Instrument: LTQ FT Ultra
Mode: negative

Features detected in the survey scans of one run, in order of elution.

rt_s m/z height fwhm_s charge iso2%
92 474.889 4.3e3 8 - -
92 278.942 3.3e3 8 - -
94 172.957 2.9e3 12 - -
95 138.988 2.9e3 7 - -
95 682.439 2.4e3 11 - -
97 226.962 2.9e3 11 - -
97 213.248 2.6e3 9 - -
97 213.246 2.4e3 11 - -
97 213.251 2.2e3 11 - -
97 213.254 2.2e3 11 - -
97 213.239 1.9e3 15 - -
97 213.244 1.8e3 11 - -
97 213.242 1.7e3 11 - -
97 213.255 1.7e3 11 - -
97 213.235 1.7e3 9 - -
99 814.339 6.6e3 9 - -
99 208.991 6.2e3 7 - -
99 417.009 5.8e3 7 - -
99 158.012 5.6e3 7 - -
99 289.031 5.2e3 7 - -
99 366.012 4.6e3 7 - -
99 163.988 3.9e3 7 - -
99 129.021 3.0e3 7 - -
101 192.991 3.5e3 8 - -
101 245.024 3.2e3 7 - -
101 148.984 2.2e3 8 - -
103 176.979 2.3e3 17 - -
115 221.020 4.2e3 28 - -
115 814.332 3.8e3 20 - -
138 491.021 4.5e3 8 - -
138 197.808 1.8e3 23 - -
140 409.055 5.1e3 8 - -
140 451.066 4.6e3 8 - -
140 447.014 3.8e3 8 - -
140 382.940 3.6e3 15 - -
140 426.947 3.4e3 8 - -
140 542.996 3.3e3 13 - -
140 475.009 3.2e3 11 - -
140 431.000 2.5e3 20 - -
140 158.847 2.3e3 20 - -
143 160.844 2.1e3 10 - -
149 367.115 1.6e3 27 - -
154 438.116 1.6e3 9 - -
157 394.126 2.1e3 27 - -
159 337.104 1.7e3 14 - -
159 439.136 1.6e3 14 - -
161 814.376 3.0e3 34 - -
161 471.115 1.8e3 14 - -
161 450.116 1.7e3 14 - -
161 406.126 1.7e3 19 - -
161 415.125 1.7e3 19 - -
161 424.137 1.7e3 16 - -
161 448.137 1.6e3 11 - -
161 425.109 1.5e3 11 - -
168 218.886 5.5e3 10 - -
168 164.948 1.5e3 14 - -
173 493.078 1.9e3 14 - -
182 397.089 2.4e3 119 - -
182 355.115 1.9e3 15 - -
186 441.115 2.7e3 257 - -
186 420.105 1.8e3 54 - -
189 221.017 3.9e3 15 - -
189 450.116 2.3e3 104 - -
189 475.110 1.7e3 82 - -
189 190.601 1.5e3 13 - -
191 339.120 1.5e3 11 - -
193 455.095 1.5e3 24 - -
193 369.094 1.3e3 30 - -
195 409.089 2.7e3 137 - -
195 381.094 2.4e3 170 - -
195 164.836 1.8e3 21 - -
195 527.141 1.7e3 9 - -
195 492.163 1.4e3 11 - -
195 432.142 1.4e3 15 - -
197 497.142 1.8e3 30 - -
197 509.094 1.7e3 15 - -
197 399.105 1.5e3 26 - -
199 395.110 4.2e3 281 - -
199 383.110 2.7e3 149 - -
199 506.142 1.7e3 128 - -
199 469.147 1.5e3 17 - -
201 469.110 2.3e3 221 - -
201 665.224 2.3e3 24 - -
201 452.132 2.0e3 106 - -
201 480.127 1.9e3 56 - -
203 408.105 1.5e3 63 - -
206 423.105 4.1e3 325 - -
206 422.121 2.8e3 125 - -
206 434.121 2.8e3 102 - -
206 427.100 2.4e3 108 - -
206 465.152 1.8e3 10 - -
206 436.126 1.5e3 15 - -
206 559.131 1.3e3 24 - -
208 221.018 4.9e3 30 - -
208 814.442 4.2e3 22 - -
208 439.100 3.0e3 112 - -
208 467.095 2.4e3 75 - -
208 403.089 2.1e3 112 - -
208 400.089 2.0e3 26 - -
208 425.084 1.8e3 13 - -
208 508.158 1.7e3 23 - -
208 531.136 1.6e3 21 - -
208 438.116 1.5e3 37 - -
208 517.157 1.4e3 30 - -
208 371.135 1.2e3 10 - -
210 351.120 1.9e3 52 - -
210 411.141 1.7e3 73 - -
212 411.105 3.1e3 142 - -
212 381.131 2.0e3 84 - -
212 394.126 2.0e3 58 - -
212 392.110 1.9e3 86 - -
212 408.142 1.9e3 69 - -
212 389.109 1.6e3 45 - -
212 438.141 1.5e3 11 - -
214 452.084 2.2e3 104 - -
214 403.125 2.0e3 43 - -
216 417.141 1.7e3 50 - -
216 380.099 1.6e3 24 - -
216 537.137 1.6e3 26 - -
216 356.099 1.5e3 15 - -
216 569.115 1.5e3 34 - -
216 461.131 1.4e3 22 - -
218 337.104 2.4e3 242 - -
218 464.132 2.4e3 139 - -
218 354.083 1.7e3 33 - -
218 329.088 1.5e3 22 - -
221 432.142 1.4e3 13 - -
223 425.121 4.4e3 123 - -
223 436.137 2.9e3 150 - -
223 478.147 2.3e3 54 - -
223 450.152 2.2e3 150 - -
223 427.136 1.7e3 99 - -
223 553.120 1.5e3 52 - -
225 440.084 2.2e3 253 - -
225 511.121 2.0e3 195 - -
225 442.136 1.9e3 48 - -
225 494.142 1.9e3 114 - -
225 450.105 1.9e3 93 - -
225 433.126 1.9e3 52 - -
225 479.095 1.8e3 37 - -
225 509.106 1.6e3 15 - -
225 503.105 1.5e3 56 - -
225 462.116 1.4e3 35 - -
225 398.073 1.4e3 34 - -
225 426.113 1.2e3 15 - -
227 365.099 2.6e3 108 - -
227 462.152 1.9e3 93 - -
227 522.137 1.6e3 24 - -
227 359.099 1.6e3 80 - -
227 437.084 1.4e3 22 - -
227 423.058 1.3e3 15 - -
229 406.126 2.2e3 110 - -
229 413.121 2.1e3 147 - -
229 463.100 2.0e3 43 - -
229 384.094 1.9e3 108 - -
229 436.125 1.5e3 20 - -
232 357.119 1.9e3 84 - -
232 338.088 1.5e3 11 - -
232 363.120 1.3e3 15 - -
232 486.126 1.1e3 22 - -
234 382.115 1.6e3 48 - -
234 438.141 1.5e3 13 - -
236 492.127 1.8e3 74 - -
236 482.095 1.8e3 99 - -
236 512.141 1.3e3 21 - -
238 394.078 1.6e3 30 - -
238 513.162 1.5e3 28 - -
240 393.094 3.0e3 163 - -
240 665.227 1.9e3 13 - -
240 447.115 1.8e3 60 - -
240 419.110 1.7e3 39 - -
240 469.147 1.7e3 20 - -
240 356.099 1.6e3 20 - -
240 425.084 1.5e3 11 - -
240 422.157 1.4e3 19 - -
240 569.115 1.4e3 15 - -
240 545.115 1.2e3 17 - -
243 221.015 5.5e3 30 - -
243 412.089 2.9e3 106 - -
243 353.099 2.3e3 140 - -
243 405.131 1.9e3 32 - -
243 490.147 1.8e3 97 - -
243 476.132 1.7e3 119 - -
243 423.058 1.6e3 39 - -
243 491.131 1.6e3 41 - -
243 396.130 1.6e3 58 - -
243 541.084 1.5e3 17 - -
245 509.142 2.2e3 95 - -
245 525.137 1.9e3 78 - -
245 531.136 1.7e3 52 - -
245 521.142 1.6e3 25 - -
245 504.163 1.4e3 24 - -
247 503.141 1.6e3 43 - -
249 164.836 2.0e3 92 - -
249 499.073 1.9e3 97 - -
249 555.099 1.8e3 15 - -
249 436.100 1.2e3 19 - -
251 531.100 1.7e3 15 - -
251 428.084 1.6e3 80 - -
251 470.095 1.5e3 101 - -
